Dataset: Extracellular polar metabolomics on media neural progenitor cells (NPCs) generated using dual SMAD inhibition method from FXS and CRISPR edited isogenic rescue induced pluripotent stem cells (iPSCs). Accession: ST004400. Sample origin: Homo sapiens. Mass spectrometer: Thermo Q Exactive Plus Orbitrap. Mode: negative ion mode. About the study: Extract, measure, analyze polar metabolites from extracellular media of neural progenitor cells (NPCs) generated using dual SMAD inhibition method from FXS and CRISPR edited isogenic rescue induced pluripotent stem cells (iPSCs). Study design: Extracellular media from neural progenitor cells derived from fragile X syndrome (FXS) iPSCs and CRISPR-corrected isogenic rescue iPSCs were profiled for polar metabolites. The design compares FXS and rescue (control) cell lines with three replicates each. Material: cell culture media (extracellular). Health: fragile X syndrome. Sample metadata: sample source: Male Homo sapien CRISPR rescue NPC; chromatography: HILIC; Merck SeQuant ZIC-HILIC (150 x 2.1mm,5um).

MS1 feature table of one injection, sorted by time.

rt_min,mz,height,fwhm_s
8.51,341.009,7.1e4,13
8.51,193.061,6.6e4,9
8.51,254.067,7.3e5,34
8.51,236.056,5.9e5,30
8.53,146.045,3.6e5,6
8.53,90.985,1.2e5,11
8.53,168.066,1.2e5,36
8.53,138.030,1.2e5,7
8.53,252.100,1.0e5,31
8.53,95.012,9.9e4,6
8.53,204.088,9.5e4,4
8.53,157.086,9.1e4,21
8.53,160.006,6.7e4,10
8.53,137.071,5.8e4,7
8.55,178.017,2.4e5,11
8.55,94.950,9.4e4,19
8.55,178.072,6.5e4,19
8.55,156.066,6.1e4,10
8.58,446.152,6.8e5,10
8.58,272.087,3.2e5,14
8.58,258.071,9.0e4,10
8.58,117.055,6.4e4,9
8.58,280.005,6.4e4,7
8.58,284.099,2.2e5,13
8.60,150.022,4.2e5,9
8.60,337.968,2.7e5,12
8.60,72.008,2.2e5,14
8.60,182.012,1.8e5,13
8.60,279.998,1.6e5,10
8.60,145.990,1.2e5,13
8.60,185.046,7.8e4,6
8.60,234.928,7.5e4,72
8.60,411.057,7.2e4,34
8.60,286.114,5.8e4,10
8.61,231.060,6.3e5,12
8.61,228.036,7.0e4,13
8.63,91.029,6.7e5,7
8.63,133.050,5.1e5,14
8.63,115.002,5.1e5,41
8.63,235.072,2.5e5,24
8.63,196.062,1.9e5,11
8.63,94.992,1.4e5,14
8.63,299.983,1.2e5,10
8.63,239.105,1.1e5,28
8.63,264.100,9.5e4,4
8.63,356.977,9.4e4,11
8.63,118.004,9.3e4,10
8.63,268.902,7.3e4,33
8.63,215.056,7.2e4,6
8.63,281.116,7.0e4,4
8.63,187.097,6.7e4,9
8.63,153.030,6.7e4,9
8.63,281.087,6.6e4,10
8.63,241.979,6.4e4,9
8.63,239.068,6.0e4,6
8.65,151.062,1.1e5,14
8.65,164.001,1.0e5,11
8.65,104.030,9.8e4,7
8.65,247.990,9.2e4,11
8.65,297.022,9.1e4,11
8.65,138.055,7.9e4,17
8.67,355.978,5.6e5,13
8.67,159.029,3.3e5,26
8.67,278.999,1.7e5,13
8.67,267.012,1.3e5,11
8.67,95.012,1.1e5,19
8.67,180.066,1.0e5,9
8.67,214.048,8.2e4,10
8.67,138.019,7.5e4,9
8.67,338.967,6.0e4,13
8.67,357.975,6.0e4,14
8.67,156.066,5.7e4,9
8.70,156.029,1.6e5,11
8.70,172.949,1.2e5,21
8.72,369.043,7.8e4,13
8.72,155.045,6.4e4,19
8.72,94.985,5.8e4,9
8.75,140.034,1.1e5,80
8.75,169.061,1.0e5,17
8.75,192.066,8.9e4,14
8.75,172.969,8.9e4,23
8.75,195.041,8.6e4,7
8.75,96.044,6.6e4,13
8.77,247.039,6.1e5,10
8.77,122.975,4.9e5,101
8.77,133.051,4.8e5,9
8.77,183.040,1.8e5,13
8.77,180.033,1.0e5,29
8.77,76.966,7.1e4,9
8.77,152.034,6.1e4,6
8.79,210.931,3.8e5,142
8.79,74.992,1.9e5,40
8.82,186.078,7.3e5,7
8.82,175.062,6.7e5,9
8.82,147.067,6.2e5,9
8.82,150.066,5.8e5,9
8.82,187.062,5.7e5,6
8.82,172.062,5.5e5,7
8.82,189.077,5.3e5,7
8.82,162.066,5.3e5,7
